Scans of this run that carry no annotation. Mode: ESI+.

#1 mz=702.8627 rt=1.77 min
90.9770:81 158.9639:145 226.9512:999 294.9387:56 362.9257:181 430.9132:47

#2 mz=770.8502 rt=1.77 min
90.9770:83 158.9639:139 226.9511:999 294.9384:64 362.9258:239 430.9133:102

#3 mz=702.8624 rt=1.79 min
90.9772:72 158.9641:136 226.9512:999 294.9389:72 362.9258:204 430.9085:53

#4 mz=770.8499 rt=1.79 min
54.9031:21 90.9771:52 158.9641:96 190.2229:28 226.9513:999 294.9381:88 362.9258:239 366.2000:33 430.9140:109 674.1731:31

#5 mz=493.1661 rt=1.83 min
134.0324:715 145.9004:33 210.1423:46 250.0796:999 266.0520:137 266.0749:540 335.0985:63 335.1409:127 335.2425:34 423.8214:44

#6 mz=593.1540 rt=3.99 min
219.0180:67 334.9712:74 335.0097:115 355.0853:141 373.0958:704 391.1067:317 403.1070:194 421.1184:68 517.1389:825 547.1479:999

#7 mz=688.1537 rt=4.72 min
82.8917:89 219.0170:90 335.0664:111 357.0296:164 375.0375:689 393.0471:208 417.0431:112 501.0692:186 647.1276:505 665.1375:999

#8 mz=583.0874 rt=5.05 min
325.0056:98 335.0355:82 343.0117:194 361.0226:999 379.0329:292 385.0225:155 403.0325:278 413.0189:70 519.0421:117 537.0562:178

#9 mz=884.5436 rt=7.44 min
533.2178:179 534.2250:94 545.2178:335 547.2332:102 562.2563:74 605.2388:360 606.2455:277 607.2548:42 852.5191:71 884.5428:999

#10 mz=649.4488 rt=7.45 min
131.1069:44 177.0882:968 193.1195:402 207.0987:532 223.1299:999 253.1404:616 269.1715:98 283.1501:44 299.1823:87 369.2238:56

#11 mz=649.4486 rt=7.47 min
59.0499:41 131.1067:48 177.0881:967 193.1194:380 207.0986:561 223.1299:999 253.1404:626 269.1718:81 299.1819:83 369.2232:52

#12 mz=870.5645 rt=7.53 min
459.2179:34 519.2385:121 520.2464:85 531.2386:122 533.2547:54 548.2778:67 591.2598:102 592.2674:247 838.5385:30 870.5639:999

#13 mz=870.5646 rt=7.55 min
459.2175:34 519.2384:123 520.2463:84 531.2388:127 533.2543:54 548.2776:65 591.2595:107 592.2672:237 838.5385:34 870.5638:999

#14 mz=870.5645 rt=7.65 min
519.2387:122 520.2461:92 531.2385:123 533.2538:58 548.2784:68 591.2593:109 592.2670:242 593.2751:46 838.5388:35 870.5636:999

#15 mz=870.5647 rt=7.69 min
459.2173:33 519.2386:124 520.2463:85 531.2386:117 533.2541:55 548.2778:69 591.2598:106 592.2671:256 593.2750:45 870.5637:999

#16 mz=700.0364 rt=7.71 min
119.0857:157 120.0889:45 135.0803:58 560.9163:66 572.9133:69 576.9121:26 590.9259:999 604.9415:197 618.9567:250 636.9666:116

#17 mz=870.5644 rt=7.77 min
459.2176:33 519.2383:123 520.2459:88 531.2385:133 533.2538:59 548.2776:64 591.2595:109 592.2668:246 593.2737:34 870.5634:999

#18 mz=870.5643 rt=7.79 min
519.2385:127 520.2462:87 531.2386:115 533.2540:55 548.2775:66 591.2596:110 592.2669:246 593.2739:40 838.5370:37 870.5637:999

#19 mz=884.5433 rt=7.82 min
533.2176:187 534.2251:92 545.2177:340 547.2334:92 562.2562:65 605.2389:378 606.2455:291 607.2542:42 852.5167:74 884.5429:999

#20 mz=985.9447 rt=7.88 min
846.8176:84 858.8271:200 862.8204:48 876.8341:999 890.8466:42 894.8484:80 904.8670:230 908.8492:23 922.8761:44

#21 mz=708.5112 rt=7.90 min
439.2034:121 495.2658:872 551.3284:999 607.3906:920 663.4532:615

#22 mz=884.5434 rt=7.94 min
533.2178:190 534.2249:90 545.2179:341 547.2334:108 562.2573:69 605.2390:375 606.2457:308 607.2541:48 852.5170:76 884.5430:999

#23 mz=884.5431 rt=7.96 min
533.2177:183 534.2248:91 545.2178:360 547.2332:106 562.2567:71 605.2388:381 606.2455:292 607.2538:53 852.5169:74 884.5428:999

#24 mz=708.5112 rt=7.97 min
57.0706:21 439.2022:119 495.2652:905 551.3281:999 607.3904:888 663.4526:534

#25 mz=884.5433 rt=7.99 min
533.2178:189 534.2250:95 545.2178:375 547.2334:104 562.2564:71 574.2189:49 605.2388:396 606.2456:311 852.5170:70 884.5429:999

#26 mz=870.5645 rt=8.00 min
459.2173:33 519.2384:126 520.2465:90 531.2384:124 533.2535:49 548.2775:68 591.2596:102 592.2670:242 838.5374:38 870.5636:999

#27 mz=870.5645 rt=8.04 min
459.2167:32 519.2383:124 520.2458:92 531.2383:123 533.2540:49 548.2773:66 591.2593:116 592.2668:250 838.5370:34 870.5634:999

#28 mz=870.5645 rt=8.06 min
459.2170:35 519.2385:132 520.2463:99 531.2386:132 533.2547:56 548.2776:66 591.2598:114 592.2669:247 593.2746:42 870.5638:999

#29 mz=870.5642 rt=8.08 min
519.2385:129 520.2459:94 531.2385:132 533.2538:59 548.2777:69 591.2595:119 592.2669:271 593.2743:37 838.5377:37 870.5634:999

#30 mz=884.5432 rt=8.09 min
533.2179:163 534.2247:82 545.2181:314 547.2334:99 562.2569:71 605.2390:348 606.2457:270 607.2538:55 852.5174:76 884.5430:999

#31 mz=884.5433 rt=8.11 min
533.2177:189 534.2250:83 545.2178:333 547.2329:109 562.2567:68 605.2387:358 606.2455:288 607.2542:62 852.5167:68 884.5427:999

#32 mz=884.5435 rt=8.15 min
533.2175:193 534.2247:97 545.2179:367 547.2333:130 562.2565:77 605.2388:388 606.2458:317 607.2531:58 852.5166:76 884.5428:999

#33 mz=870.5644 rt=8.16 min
459.2170:35 519.2382:120 520.2457:86 531.2384:119 533.2532:56 548.2773:64 591.2596:108 592.2667:246 593.2750:43 870.5632:999

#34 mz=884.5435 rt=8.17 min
533.2176:189 534.2248:92 545.2179:373 547.2336:119 562.2571:79 605.2390:395 606.2455:299 607.2543:70 852.5168:82 884.5431:999

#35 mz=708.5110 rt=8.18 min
57.0707:24 89.0602:21 439.2021:112 495.2653:950 551.3282:999 607.3905:871 663.4531:547

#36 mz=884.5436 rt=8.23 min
533.2178:175 534.2254:93 545.2178:355 547.2335:129 562.2567:75 605.2389:383 606.2457:287 607.2538:72 852.5177:77 884.5427:999

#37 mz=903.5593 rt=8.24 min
537.2491:342 538.2567:290 547.2318:171 565.2399:384 607.2521:416 624.2520:307 625.2626:999 870.5615:222 885.5477:236 903.5624:559

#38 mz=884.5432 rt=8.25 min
533.2179:182 534.2252:86 545.2180:338 547.2338:116 562.2573:73 605.2388:346 606.2460:279 607.2545:67 852.5173:69 884.5427:999

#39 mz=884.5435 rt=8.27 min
533.2175:165 534.2247:89 545.2178:323 547.2333:120 562.2563:75 605.2388:355 606.2456:273 607.2542:67 852.5164:67 884.5426:999

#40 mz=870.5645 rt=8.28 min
519.2387:127 520.2462:89 531.2385:130 533.2540:59 548.2776:72 591.2594:112 592.2669:253 593.2750:42 838.5379:37 870.5636:999

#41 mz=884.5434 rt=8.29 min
533.2175:185 534.2242:100 545.2178:342 547.2335:126 562.2566:68 605.2386:369 606.2460:307 607.2542:63 852.5173:80 884.5428:999

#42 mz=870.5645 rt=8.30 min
492.2512:32 519.2383:118 520.2463:84 531.2383:115 533.2538:57 548.2777:62 591.2595:104 592.2670:232 593.2744:42 870.5633:999

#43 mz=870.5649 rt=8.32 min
519.2386:126 520.2461:95 531.2385:131 533.2540:62 548.2777:71 591.2598:111 592.2670:256 593.2741:43 838.5374:36 870.5637:999

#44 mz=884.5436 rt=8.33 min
533.2178:183 534.2249:88 545.2179:352 547.2336:112 562.2567:69 605.2387:358 606.2459:282 607.2545:70 852.5175:68 884.5430:999

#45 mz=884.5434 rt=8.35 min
533.2177:183 534.2250:93 545.2177:339 547.2334:121 562.2563:65 605.2388:376 606.2457:295 607.2536:59 852.5171:78 884.5426:999

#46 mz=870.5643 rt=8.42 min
519.2386:134 520.2463:83 531.2386:122 533.2540:51 548.2776:66 591.2596:104 592.2670:238 593.2745:31 838.5375:34 870.5636:999

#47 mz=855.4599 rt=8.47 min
282.9796:367 300.9891:153 313.2743:145 317.1781:106 335.2557:113 577.2341:920 595.2430:169 599.2197:711 617.2321:108 855.4591:999

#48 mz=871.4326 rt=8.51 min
298.9516:221 313.2732:620 333.1508:999 335.2577:367 354.9775:195 372.9883:488 593.2814:227 611.2181:405 615.1912:231 633.2021:282

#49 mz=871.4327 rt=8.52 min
298.9526:256 313.2734:773 333.1509:999 335.2576:441 354.9790:272 372.9883:684 407.1875:219 611.2188:501 615.1923:279 633.2021:314

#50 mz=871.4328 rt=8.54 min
298.9514:206 313.2731:709 333.1505:999 335.2581:411 354.9765:223 372.9888:600 407.1881:214 593.2773:242 611.2165:515 615.1933:237

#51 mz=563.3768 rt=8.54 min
131.1065:27 177.0882:999 193.1193:115 207.0986:959 223.1299:566 253.1402:748 283.1505:232 299.1827:61 329.1920:196 369.2249:47

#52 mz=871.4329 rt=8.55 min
298.9516:228 313.2731:658 333.1510:999 335.2589:395 354.9768:174 372.9877:559 407.1878:152 611.2189:548 615.1924:254 633.1995:240

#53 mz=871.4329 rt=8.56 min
298.9522:227 313.2733:754 333.1507:999 335.2579:540 354.9783:219 372.9888:535 593.2748:191 611.2169:467 615.1927:273 633.2014:330

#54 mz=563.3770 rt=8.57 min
131.1066:53 177.0883:935 193.1193:86 207.0987:999 223.1299:533 251.1240:38 253.1404:709 283.1516:196 299.1811:51 329.1918:180

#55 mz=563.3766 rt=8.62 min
177.0884:999 193.1197:78 207.0987:899 223.1300:532 253.1404:719 283.1505:265 329.1926:212 335.1518:92 335.1896:185 369.2261:73

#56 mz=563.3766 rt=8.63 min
177.0881:856 193.1192:89 207.0987:999 223.1300:567 253.1404:704 283.1504:189 329.1921:178 335.1779:157 335.2203:221 535.4932:68

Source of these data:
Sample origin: Satureja montana
Instrument: Orbitrap Fusion
Material: stem
Setting: botanical garden, adult live plants
Project: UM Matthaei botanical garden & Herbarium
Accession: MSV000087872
